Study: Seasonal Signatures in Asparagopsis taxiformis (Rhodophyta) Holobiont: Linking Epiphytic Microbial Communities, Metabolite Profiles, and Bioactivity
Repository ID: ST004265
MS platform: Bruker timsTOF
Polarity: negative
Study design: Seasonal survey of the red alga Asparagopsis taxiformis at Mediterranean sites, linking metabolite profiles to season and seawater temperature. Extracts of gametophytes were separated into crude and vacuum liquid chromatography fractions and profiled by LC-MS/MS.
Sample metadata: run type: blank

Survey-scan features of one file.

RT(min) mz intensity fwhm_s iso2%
0.47 126.9052 2.7e4 8 -
0.47 246.8982 3.0e3 8 -
0.49 118.9519 3.3e3 11 -
0.49 352.8638 3.3e3 7 -
0.49 286.8912 2.6e3 6 -
0.49 148.0616 2.4e3 5 -
0.49 392.8554 1.9e3 5 -
0.51 249.1268 1.0e4 5 -
0.51 440.8612 5.9e3 7 -
0.51 186.1140 5.2e3 5 -
0.51 506.8333 4.0e3 6 -
0.51 120.0669 3.5e3 10 -
0.51 612.7985 2.7e3 6 -
0.51 458.8278 2.2e3 7 -
0.51 270.9429 1.6e3 12 -
0.53 400.8688 1.0e4 8 -
0.53 334.8969 1.0e4 9 -
0.53 294.9044 9.1e3 9 -
0.53 312.9151 4.5e3 7 -
0.53 239.0781 2.8e3 5 -
0.53 347.8874 2.4e3 5 -
0.53 162.9603 2.2e3 130 -
0.53 364.8747 2.1e3 14 -
0.53 350.8710 1.9e3 47 -
0.53 416.8429 1.9e3 6 -
0.53 140.9784 1.8e3 14 -
0.53 397.8603 1.8e3 8 -
0.53 311.8924 1.7e3 10 -
0.53 310.9360 1.7e3 5 -
0.55 344.8783 2.2e3 10 -
0.55 264.9090 1.9e3 8 -
0.55 204.9138 1.8e3 14 -
0.62 346.8475 1.8e3 31 -
0.69 308.8841 1.7e3 10 -
0.81 306.8976 1.6e3 40 -
0.98 364.8744 1.6e3 14 -
1.07 176.9363 2.2e3 194 -
1.51 116.9507 1.7e3 103 -
1.51 291.8965 1.7e3 50 -
1.92 388.8363 1.7e3 114 -
2.77 364.8746 1.7e3 16 -
3.09 361.8668 1.7e3 17 -
3.73 156.9434 2.5e3 292 -
4.00 308.8848 2.6e3 84 -
4.10 341.8704 1.9e3 100 -
4.16 306.8980 2.5e3 253 -
4.26 288.8879 4.8e3 192 -
4.29 264.9262 1.8e3 254 -
4.33 222.9154 6.4e3 358 -
4.33 235.9055 2.0e3 230 -
4.38 420.1879 5.0e3 6 -
4.58 414.8495 1.9e3 94 -
4.62 352.8650 2.0e3 89 -
4.65 328.8807 5.6e3 259 -
4.65 262.9079 2.1e3 339 -
4.69 372.8621 1.9e3 47 -
4.69 246.9307 1.8e3 103 -
4.74 394.8518 6.5e3 133 -
4.74 361.8677 2.1e3 109 -
4.79 116.9507 1.8e3 174 -
4.81 417.8577 2.5e3 74 -
4.82 450.8417 2.0e3 83 -
4.88 367.8835 2.2e3 61 -
5.00 311.8928 3.0e3 95 -
5.03 397.8609 2.5e3 93 -
5.07 142.9964 1.7e3 25 -
5.13 327.1820 2.4e3 4 -
5.19 299.0452 3.0e3 25 -
5.19 512.9816 1.9e3 26 -
5.24 144.9757 9.7e3 90 -
5.26 240.0795 5.0e3 28 -
5.28 144.9652 1.7e3 75 -
5.30 221.0676 6.6e3 25 -
5.30 301.0528 4.1e3 24 -
5.30 341.0457 1.7e3 14 -
5.32 239.0782 3.1e4 27 -
5.32 321.0811 1.6e3 19 -
5.34 261.0603 6.3e3 30 -
5.34 241.0758 2.7e3 25 -
5.34 407.0170 2.1e3 20 -
5.47 440.1827 1.0e4 8 -
5.49 418.2003 1.8e5 8 4
5.49 480.1747 4.4e3 7 -
5.49 712.3834 4.2e3 6 -
5.49 586.1398 2.5e3 5 -
5.51 293.1765 1.8e5 11 2
5.51 236.1059 5.4e4 9 -
5.51 221.1549 3.7e4 8 -
5.51 315.1584 1.3e4 9 -
5.51 355.1510 6.3e3 9 -
5.51 461.1156 4.9e3 9 -
5.51 527.0875 4.3e3 9 -
5.51 421.1228 4.0e3 7 -
5.51 567.0800 3.6e3 9 -
5.51 633.0519 2.7e3 10 -
5.51 397.1612 2.7e3 7 -
5.51 375.1793 2.4e3 10 -
5.51 364.0518 2.2e3 8 -
5.54 220.1473 1.7e4 13 -
5.54 377.1587 3.3e3 12 -
5.54 545.0979 2.0e3 8 -
5.56 157.1236 1.8e4 8 -
5.58 309.1716 4.7e3 14 -
5.65 364.8755 3.7e3 86 -
5.74 434.8495 3.6e3 130 -
5.74 523.8214 1.9e3 67 -
5.75 425.8460 2.2e3 67 -
5.77 556.8033 2.1e3 108 -
5.80 311.8930 3.2e3 47 -
5.82 355.8743 1.7e3 39 -
5.84 450.8411 2.8e3 88 -
5.86 194.9062 4.3e3 440 -
5.86 465.1745 2.4e3 4 -
5.86 540.8154 1.8e3 108 -
5.91 503.8252 1.8e3 51 -
5.91 576.8038 1.7e3 54 -
5.92 470.8400 2.5e3 87 -
5.96 291.8965 4.0e3 70 -
5.98 375.8705 2.3e3 111 -
5.99 606.7812 2.1e3 94 -
6.01 344.8787 3.5e3 73 -
6.01 416.8999 2.4e3 143 -
6.03 401.8709 2.0e3 137 -
6.03 384.8768 1.8e3 39 -
6.03 361.8691 1.7e3 41 -
6.04 310.8784 5.2e3 150 -
6.04 458.8293 2.3e3 158 -
6.06 144.9757 1.1e4 109 -
6.06 245.1552 4.5e3 15 -
6.06 447.1349 2.3e3 4 -
6.08 308.1875 4.4e3 10 -
6.08 397.8608 3.1e3 78 -
6.08 372.8635 2.1e3 41 -
6.10 171.1394 7.9e3 7 -
6.11 334.8969 2.4e4 147 -
6.11 100.9858 9.6e3 131 -
6.11 204.9137 5.2e3 169 -
6.13 209.1551 9.7e3 10 -
6.15 417.8585 4.0e3 80 -
6.16 310.9358 2.6e3 159 -
6.20 381.8702 1.7e3 40 -
6.22 269.2129 4.2e3 8 -
6.22 277.1817 3.4e3 7 -
6.22 450.8219 1.6e3 36 -
6.25 228.9323 2.2e4 219 -
6.25 206.1554 8.3e3 8 -
6.27 506.8332 6.2e3 133 -
6.30 235.1219 7.4e4 7 -
6.30 221.1551 4.2e4 7 -
6.30 292.1925 3.7e4 7 -
6.30 116.9287 1.9e4 288 -
6.30 352.2136 5.9e3 6 -
6.30 207.1394 4.7e3 7 -
6.30 220.1473 3.6e3 9 -
6.30 328.1693 3.4e3 7 -
6.30 314.1747 2.7e3 6 -
6.30 204.9711 2.3e3 297 -
6.30 253.1453 2.3e3 6 -
6.34 718.7616 1.9e3 87 -
6.37 350.8710 6.2e3 142 -
6.37 408.8563 2.7e3 107 -
6.39 223.0290 3.6e3 6 -
6.39 290.1769 2.6e3 7 -
6.41 400.8688 2.4e4 134 -
6.43 347.8872 4.9e3 107 -
6.43 367.8834 4.4e3 106 -
6.44 206.9504 1.4e4 217 -
6.46 440.8612 9.4e3 133 -
6.46 372.8630 1.8e3 40 -
6.50 564.7942 1.8e3 55 -
6.52 277.1849 4.2e4 10 5
6.52 423.1412 2.0e3 9 -
6.53 312.9149 9.0e3 193 -
6.57 522.8072 2.6e3 124 -
6.59 271.2285 4.6e3 7 -
6.59 184.9683 1.9e3 130 -
6.59 562.8005 1.9e3 122 -
6.60 122.9678 1.1e4 219 -
6.60 612.7978 4.6e3 130 -
6.60 546.8259 2.8e3 130 -
6.62 628.7716 1.8e3 111 -
6.64 294.9044 2.0e4 153 -
6.66 297.1536 1.0e4 10 -
6.66 416.8427 5.8e3 125 -
6.66 376.9075 3.1e3 137 -
6.66 473.2828 1.8e3 6 -
6.69 265.1485 2.4e4 5 -
6.69 244.9064 4.6e3 158 -
6.69 456.8354 4.0e3 127 -
6.71 162.9604 4.7e3 219 -
6.71 824.7262 2.0e3 133 -
6.75 291.2005 3.4e4 11 5
6.75 166.9576 2.8e3 181 -
6.75 331.1930 1.8e3 4 -
6.79 188.9397 3.6e4 228 -
6.79 384.8768 2.1e3 72 -
6.80 355.8741 2.2e3 59 -
6.84 395.2443 3.3e3 5 -
6.85 594.9649 6.4e3 5 -
6.91 311.1692 3.3e4 9 5
6.93 297.2441 1.9e3 8 -
6.97 309.1746 1.2e4 7 -
6.97 255.2335 1.7e3 12 -
7.00 305.2161 2.2e4 9 -
7.00 270.9431 2.6e3 235 -
7.00 246.9430 2.0e3 152 -
7.04 274.1817 1.5e4 7 -
7.08 199.1706 8.6e3 7 -
7.08 353.2010 7.2e3 5 -
7.09 272.1658 1.9e3 4 -
7.15 325.1849 4.1e4 10 6
7.15 397.2272 3.3e3 4 -
7.15 471.1411 2.1e3 8 -
7.21 293.1787 1.6e4 8 -
7.21 140.9784 4.5e3 202 -
7.23 235.1341 3.1e3 4 -
7.24 319.2319 8.7e3 8 -
7.31 397.8612 1.6e3 12 -
7.35 227.2020 1.1e4 8 -
7.36 299.2596 2.1e3 10 -
7.40 339.2006 3.1e4 10 5
7.44 653.3021 1.1e4 5 -
7.44 225.1864 8.5e3 5 -
7.49 337.2062 7.8e3 6 -
7.54 213.1863 4.6e3 14 -
7.59 352.8640 3.9e3 162 -
7.61 381.2326 4.8e3 5 -
7.61 392.8568 2.2e3 159 -
7.63 473.2837 2.7e4 5 -
7.68 425.2591 2.3e3 4 -
7.70 118.9519 2.6e3 123 -
7.72 297.2442 2.4e3 22 -
7.74 321.2112 6.3e3 5 -
7.74 246.8988 3.6e3 104 -
7.79 286.8914 3.1e3 112 -
7.84 263.1659 4.4e3 5 -
7.87 313.2754 3.9e3 5 -
7.89 233.1552 4.9e3 7 -
7.91 239.2021 1.4e4 7 -
7.93 253.2177 1.8e4 7 -
7.97 205.1600 3.7e4 7 -
8.04 227.2020 1.1e5 7 2
8.04 117.9288 2.5e3 270 -
8.12 241.2178 1.3e4 7 -
8.14 250.1457 3.3e3 5 -
8.15 180.9266 2.0e3 90 -
8.24 575.2051 2.1e3 67 -
8.30 205.1601 2.8e5 6 1
8.30 295.2650 6.7e3 11 -
8.30 469.2399 4.3e3 71 -
8.32 443.1422 2.8e3 43 -
8.38 253.2178 2.0e5 6 -
8.38 433.3328 2.3e3 9 -
8.40 680.6206 4.1e3 121 -
8.43 535.2128 3.0e3 66 -
8.43 457.3174 1.7e3 5 -
8.43 345.2833 1.7e3 27 -
8.44 156.9552 1.9e3 46 -
8.52 241.2177 1.5e5 7 -
8.54 487.2049 1.8e3 48 -
8.54 470.2425 1.7e3 53 -
8.57 353.3065 3.4e4 7 -
8.59 343.2682 3.0e3 57 -
8.61 511.2519 1.9e3 67 -
8.63 681.6242 2.2e3 114 -
8.65 718.6020 2.2e3 47 -
8.67 484.3066 1.3e4 7 -
8.67 429.2479 8.1e3 67 -
8.67 341.3068 3.8e3 7 -
8.70 489.2691 3.8e3 58 -
8.70 327.1800 2.7e3 32 -
8.73 279.2338 3.7e4 8 -
8.75 134.9733 2.5e3 107 -
8.77 305.1981 4.4e4 35 8
8.80 283.2649 2.3e4 11 -
8.80 351.2911 1.7e4 8 -
8.80 534.3032 9.9e3 8 -
8.83 267.2335 4.6e4 10 -
8.83 468.2338 2.5e3 49 -
8.86 341.2707 3.6e3 6 -
8.86 465.2248 3.5e3 47 -
8.88 672.2942 4.1e3 34 -
8.88 381.3743 3.6e3 46 -
8.88 116.9726 2.0e3 118 -
8.91 487.1940 1.6e3 48 -
8.93 467.2319 5.6e3 64 -
8.96 369.2811 3.7e3 55 -
9.02 255.2334 1.9e6 7 2
9.02 585.5293 4.0e4 9 12
9.02 323.2209 7.5e3 9 -
9.02 295.2263 7.1e3 7 -
9.02 658.2785 5.7e3 27 -
9.02 729.6266 3.9e3 7 -
9.02 411.1700 2.1e3 31 -
9.02 305.2491 2.0e3 11 -
9.02 355.3220 1.9e3 12 -
9.02 521.2205 1.8e3 34 -
9.07 496.2828 4.3e3 36 -
9.11 516.2889 1.1e4 39 -
9.11 313.0792 8.7e3 9 -
9.11 640.3040 5.8e3 34 -
9.11 165.0412 3.4e3 9 -
9.11 239.0607 2.0e3 9 -
9.13 700.3251 3.9e4 37 7
9.13 476.2764 5.1e3 37 -
9.13 405.0378 2.0e3 28 -
9.16 367.3587 2.1e4 29 -
9.16 680.3188 2.2e3 38 -
9.16 556.3019 2.0e3 36 -
9.19 686.3095 7.5e4 32 -
9.19 391.0217 1.9e3 29 -
9.22 281.2493 2.7e5 9 -
9.22 978.6457 7.6e3 30 -
9.22 917.6208 7.0e3 32 -
9.22 470.2617 2.3e3 62 -
9.22 332.2958 2.3e3 14 -
9.25 611.5444 7.1e3 9 -
9.25 964.6300 4.2e3 30 -
9.25 332.2940 2.6e3 44 -
9.25 626.2715 2.4e3 6 -
9.25 678.2788 1.8e3 34 -
9.29 977.6428 1.4e4 30 -
9.29 953.5985 3.6e3 35 58
9.29 695.3128 3.3e3 6 -
9.32 963.6267 7.7e3 26 -
9.32 918.6242 4.0e3 30 -
9.37 407.2660 1.2e5 65 -
9.37 269.2493 1.2e5 9 2
9.37 599.5449 4.3e3 16 -
9.44 467.2872 3.0e4 55 -
9.44 393.3744 1.6e3 11 -
9.47 453.2716 3.5e4 36 13
9.47 409.2656 1.4e4 62 -
9.47 626.2715 2.8e3 7 -
9.49 443.2428 5.5e4 54 43
9.49 456.2742 4.0e3 10 -
9.49 447.2388 3.1e3 58 -
9.49 489.1915 1.9e3 72 -
9.51 307.2653 6.2e3 7 -
9.54 239.0604 4.2e3 6 -
9.58 720.2956 3.6e3 13 -
9.58 328.2860 2.2e3 12 -
9.60 297.2804 3.5e3 8 -
9.62 658.2785 5.1e3 20 -
9.69 421.2816 1.8e3 63 -
9.73 311.2962 5.2e3 10 -
9.78 295.2648 1.9e5 8 3
9.78 625.5601 6.3e3 6 -
9.78 369.3014 2.3e3 13 -
9.78 563.2492 2.1e3 50 -
9.84 441.2632 5.2e3 69 -
9.87 118.9184 3.2e3 85 -
9.89 669.3204 1.8e3 15 -
9.96 395.3898 1.9e4 30 6
9.99 283.2647 9.4e5 9 2
9.99 613.5605 2.8e4 9 -
9.99 365.2653 4.2e3 84 -
9.99 332.2956 2.2e3 33 -
9.99 435.2973 1.9e3 91 -
10.02 747.5269 4.4e3 19 -
10.02 737.4974 2.4e3 19 -
10.02 677.2832 1.8e3 18 -
10.05 686.3093 9.8e4 19 6
10.05 700.3250 3.5e4 19 6
10.05 720.2948 6.4e3 14 -
10.05 761.5430 5.7e3 17 -
10.05 391.0216 3.6e3 17 -
10.05 496.2826 2.2e3 16 -
10.05 476.2762 2.2e3 21 -
10.08 813.5285 9.0e3 25 45
10.08 678.2785 2.1e3 17 -
10.08 405.0374 1.8e3 11 -
10.11 837.5736 2.3e4 25 17
10.11 823.5579 2.2e4 27 18
10.11 218.8313 3.4e3 128 -
10.11 777.5528 3.3e3 27 -
10.11 953.5974 2.3e3 20 -
10.14 977.6425 4.5e3 22 -
10.14 309.2805 3.3e3 9 -
10.17 668.3190 1.2e4 13 -
10.17 313.0793 6.1e3 9 -
10.17 682.3350 4.7e3 13 -
10.17 626.2721 4.4e3 15 -
10.17 963.6265 3.8e3 23 -
10.17 423.4212 1.8e3 87 -
10.20 112.9858 3.7e4 60 -
10.23 732.2946 2.6e3 7 -
10.23 481.3029 2.2e3 115 -
10.26 405.2868 7.7e3 100 -
10.26 465.3081 3.0e3 65 -
10.29 451.2937 1.3e4 104 -
10.29 442.2657 2.1e3 66 -
10.29 341.0050 1.9e3 17 -
10.32 654.3030 6.1e4 7 -
10.32 376.2968 2.6e4 88 -
10.32 162.9828 2.4e4 7 -
10.32 326.2706 1.8e4 11 -
10.32 534.3029 7.6e3 7 -
10.32 736.2895 5.6e3 13 -
10.32 344.2808 4.8e3 11 -
